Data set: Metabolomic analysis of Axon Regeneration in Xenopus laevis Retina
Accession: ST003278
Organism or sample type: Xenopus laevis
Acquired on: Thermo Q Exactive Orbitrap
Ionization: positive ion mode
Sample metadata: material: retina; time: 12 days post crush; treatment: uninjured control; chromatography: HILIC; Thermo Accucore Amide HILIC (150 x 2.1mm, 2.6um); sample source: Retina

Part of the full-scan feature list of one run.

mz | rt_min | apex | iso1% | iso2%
337.2404 | 2.49 | 1.5e7 | 10 | 1
104.1074 | 2.49 | 1.3e7 | - | -
304.2997 | 2.49 | 1.3e7 | 22 | 2
74.0971 | 2.49 | 1.2e7 | - | -
256.2997 | 2.49 | 1.0e7 | 17 | 1
83.0610 | 2.49 | 8.7e6 | - | -
360.3621 | 2.49 | 7.0e6 | 24 | 3
205.0794 | 2.49 | 7.0e6 | 10 | 4
316.2117 | 2.49 | 6.7e6 | 18 | -
298.3103 | 2.49 | 6.5e6 | 20 | 2
113.1077 | 2.49 | 5.1e6 | 7 | -
180.0590 | 2.49 | 4.0e6 | 6 | 3
263.0888 | 2.49 | 3.8e6 | 15 | 4
125.1075 | 2.49 | 3.1e6 | 7 | -
300.3259 | 2.49 | 2.8e6 | 19 | -
81.0454 | 2.49 | 2.7e6 | - | -
133.0761 | 2.49 | 2.7e6 | 8 | -
352.1822 | 2.49 | 2.1e6 | 22 | -
318.2920 | 2.49 | 2.0e6 | 18 | 30
217.1047 | 2.49 | 2.0e6 | 8 | -
167.1543 | 2.49 | 1.8e6 | 8 | -
233.2012 | 2.49 | 1.7e6 | 15 | -
353.1450 | 2.49 | 1.7e6 | 25 | -
346.3101 | 2.49 | 1.7e6 | 21 | -
300.2016 | 2.49 | 1.6e6 | 12 | -
141.1386 | 2.49 | 1.5e6 | - | -
251.1853 | 2.49 | 1.5e6 | 10 | -
279.0928 | 2.56 | 9.9e6 | 20 | 2
337.2398 | 2.56 | 9.1e6 | 9 | -
316.2112 | 2.56 | 4.8e6 | 18 | 1
324.1504 | 2.56 | 3.0e6 | 21 | 2
205.0791 | 2.56 | 2.4e6 | 11 | 4
83.0608 | 2.58 | 1.5e7 | - | -
104.1072 | 2.59 | 4.7e6 | - | -
83.0608 | 2.65 | 3.2e7 | - | -
95.0607 | 2.65 | 4.6e6 | - | -
81.0452 | 2.65 | 4.2e6 | - | -
83.0608 | 2.72 | 6.8e7 | - | -
81.0452 | 2.72 | 9.2e6 | - | -
284.3303 | 2.73 | 4.4e7 | 11 | -
137.0455 | 2.73 | 2.1e7 | - | -
279.0925 | 2.73 | 7.5e6 | - | -
836.5200 | 2.73 | 6.8e6 | 56 | -
272.2576 | 2.73 | 1.9e6 | 16 | -
83.0608 | 2.75 | 8.5e7 | - | -
83.0607 | 2.79 | 8.1e7 | 0 | -
137.0454 | 2.79 | 3.5e7 | 5 | -
74.0969 | 2.79 | 1.0e7 | - | -
154.0719 | 2.79 | 6.5e6 | 6 | -
123.0790 | 2.79 | 5.3e6 | - | -
838.5366 | 2.79 | 4.0e6 | 60 | 15
178.0719 | 2.79 | 3.7e6 | 6 | -
83.0608 | 2.80 | 9.1e7 | 0 | -
81.0451 | 2.80 | 1.3e7 | - | -
154.0719 | 2.82 | 4.8e6 | 8 | -
83.0607 | 2.84 | 8.0e7 | 0 | -
86.0968 | 2.87 | 1.8e6 | - | -
83.0608 | 2.89 | 8.5e7 | - | -
130.1588 | 2.89 | 1.9e6 | 8 | -
83.0607 | 2.94 | 8.7e7 | - | -
137.0454 | 2.96 | 2.2e7 | - | -
83.0607 | 2.98 | 8.6e7 | - | -
74.0969 | 2.98 | 1.1e7 | - | -
182.1032 | 2.98 | 4.9e6 | 7 | -
284.3302 | 3.00 | 4.9e7 | - | -
256.2990 | 3.00 | 3.9e6 | - | -
86.0968 | 3.00 | 2.0e6 | - | -
83.0608 | 3.01 | 7.9e7 | - | -
878.5667 | 3.03 | 2.2e7 | 58 | 26
906.5978 | 3.03 | 2.5e6 | 58 | -
852.5510 | 3.03 | 2.2e6 | 56 | -
82.0530 | 3.05 | 5.8e6 | 2 | 12
123.0790 | 3.05 | 5.7e6 | - | -
97.0399 | 3.05 | 2.7e6 | - | -
854.5673 | 3.05 | 2.1e6 | 54 | -
83.0607 | 3.07 | 9.9e7 | - | -
81.0451 | 3.07 | 1.4e7 | - | -
95.0606 | 3.07 | 1.2e7 | 6 | -
804.5515 | 3.10 | 5.5e6 | 49 | -
137.0455 | 3.12 | 1.4e7 | - | -
279.0925 | 3.12 | 5.4e6 | - | -
100.1123 | 3.14 | 3.7e6 | - | -
298.3095 | 3.14 | 3.2e6 | 22 | 5
300.3252 | 3.14 | 1.9e6 | 17 | -
348.2093 | 3.14 | 1.8e6 | 18 | 6
104.1072 | 3.15 | 1.8e6 | - | -
86.0968 | 3.15 | 1.6e6 | - | -
758.5674 | 3.17 | 5.2e6 | 45 | -
730.5361 | 3.17 | 2.5e6 | 44 | -
83.0608 | 3.19 | 8.6e7 | 0 | -
732.5516 | 3.19 | 1.6e7 | 45 | 10
760.5830 | 3.19 | 1.2e7 | 48 | 12
81.0452 | 3.20 | 1.4e7 | - | -
82.0530 | 3.20 | 5.9e6 | 8 | -
83.0607 | 3.22 | 9.8e7 | - | -
83.0607 | 3.24 | 9.6e7 | - | -
95.0606 | 3.24 | 1.1e7 | - | -
746.6035 | 3.24 | 2.1e6 | 44 | 11
706.5362 | 3.24 | 2.0e6 | 43 | 11
81.0451 | 3.26 | 1.4e7 | - | -
734.5685 | 3.26 | 2.9e6 | 49 | 12
102.0551 | 3.27 | 2.0e6 | - | -
806.5671 | 3.31 | 2.0e7 | 51 | 11
834.5985 | 3.31 | 1.1e7 | 52 | 15
804.5514 | 3.31 | 6.0e6 | 50 | -
832.5827 | 3.31 | 4.5e6 | 56 | -
758.5673 | 3.33 | 3.8e6 | - | -
780.5517 | 3.33 | 3.7e6 | 49 | -
782.5684 | 3.33 | 1.7e6 | 56 | -
83.0607 | 3.36 | 1.1e8 | - | -
526.2913 | 3.38 | 5.5e7 | 29 | 4
502.2912 | 3.40 | 3.7e6 | 29 | 4
100.1123 | 3.43 | 6.5e6 | - | -
83.0608 | 3.47 | 1.0e8 | - | -
100.1122 | 3.48 | 8.6e6 | - | -
83.0607 | 3.50 | 1.0e8 | - | -
123.0789 | 3.50 | 5.3e6 | - | -
329.3151 | 3.50 | 2.5e6 | 22 | -
95.0606 | 3.52 | 1.2e7 | - | -
526.2912 | 3.54 | 4.3e7 | - | -
528.2974 | 3.54 | 2.0e6 | - | -
141.1382 | 3.54 | 1.8e6 | - | -
880.5096 | 3.55 | 1.8e6 | 48 | -
83.0607 | 3.57 | 1.0e8 | - | -
570.3539 | 3.57 | 2.2e6 | - | -
83.0607 | 3.59 | 1.1e8 | - | -
81.0451 | 3.59 | 1.5e7 | 4 | 1
301.2839 | 3.59 | 3.8e6 | - | -
82.0530 | 3.61 | 6.4e6 | - | -
123.0790 | 3.62 | 5.3e6 | - | -
83.0608 | 3.64 | 1.1e8 | - | -
102.1279 | 3.66 | 1.6e6 | - | -
83.0607 | 3.69 | 1.1e8 | 4 | -
95.0606 | 3.69 | 1.1e7 | - | -
100.1122 | 3.69 | 1.1e7 | - | -
500.2756 | 3.69 | 3.1e6 | 28 | -
329.3152 | 3.69 | 2.3e6 | 22 | -
141.1383 | 3.69 | 1.8e6 | - | -
95.0606 | 3.73 | 1.1e7 | - | -
83.0607 | 3.75 | 1.1e8 | 4 | -
568.3381 | 3.75 | 8.5e7 | 33 | 6
301.2840 | 3.75 | 3.6e6 | 17 | 2
102.1279 | 3.76 | 2.2e7 | - | -
81.0452 | 3.76 | 1.5e7 | 4 | -
522.3539 | 3.80 | 3.2e7 | - | -
542.3225 | 3.80 | 8.0e6 | - | -
544.3381 | 3.80 | 5.9e6 | 31 | 5
81.0451 | 3.82 | 1.5e7 | - | -
158.1535 | 3.82 | 2.2e6 | 8 | -
113.1073 | 3.83 | 3.2e6 | - | -
102.1279 | 3.85 | 1.2e7 | - | -
83.0607 | 3.87 | 1.0e8 | - | -
523.3573 | 3.87 | 9.0e6 | 15 | -
543.3259 | 3.87 | 2.5e6 | - | -
100.1123 | 3.89 | 1.1e7 | 6 | -
496.3382 | 3.90 | 2.0e7 | 26 | 4
494.3226 | 3.90 | 1.7e7 | 26 | 4
520.3383 | 3.90 | 2.6e6 | 28 | 7
152.0563 | 3.94 | 4.9e6 | - | -
102.1278 | 3.97 | 2.0e7 | 6 | -
83.0608 | 3.99 | 1.0e8 | - | -
202.1795 | 4.01 | 1.5e7 | 12 | -
100.1122 | 4.01 | 9.3e6 | - | -
100.1123 | 4.06 | 8.9e6 | 6 | -
152.0563 | 4.06 | 7.2e6 | 5 | -
269.0872 | 4.06 | 1.6e6 | - | -
102.1279 | 4.08 | 2.2e7 | - | -
102.0915 | 4.08 | 3.0e6 | 6 | -
158.1536 | 4.08 | 1.6e6 | - | -
83.0608 | 4.09 | 1.0e8 | - | -
95.0606 | 4.11 | 1.1e7 | - | -
81.0451 | 4.15 | 1.4e7 | - | -
113.1074 | 4.15 | 5.7e6 | - | -
97.0399 | 4.15 | 3.0e6 | - | -
138.0659 | 4.15 | 1.5e6 | - | -
74.0969 | 4.16 | 1.1e7 | - | -
118.1226 | 4.18 | 9.2e6 | - | -
570.2810 | 4.20 | 1.4e7 | 32 | -
202.1796 | 4.20 | 1.3e7 | 12 | 1
113.1074 | 4.20 | 6.3e6 | - | -
118.1226 | 4.22 | 9.4e6 | - | -
210.1330 | 4.22 | 3.7e6 | - | -
337.1453 | 4.29 | 2.1e6 | 23 | -
102.1279 | 4.30 | 9.5e6 | - | -
81.0451 | 4.32 | 1.3e7 | - | -
95.0606 | 4.32 | 1.1e7 | - | -
81.0451 | 4.34 | 1.2e7 | - | -
118.1226 | 4.34 | 8.1e6 | - | -
81.0452 | 4.37 | 1.3e7 | - | -
74.0969 | 4.39 | 1.5e7 | - | -
83.0607 | 4.41 | 9.1e7 | - | -
210.1330 | 4.41 | 2.3e7 | 10 | 1
88.0760 | 4.41 | 3.1e6 | - | -
135.0914 | 4.41 | 2.1e6 | - | -
153.0898 | 4.41 | 1.8e6 | 5 | 34
102.1279 | 4.43 | 7.1e6 | - | -
113.1074 | 4.46 | 5.9e6 | - | -
81.0451 | 4.50 | 1.3e7 | - | -
83.0608 | 4.51 | 8.6e7 | - | -
74.0969 | 4.53 | 2.4e7 | - | -
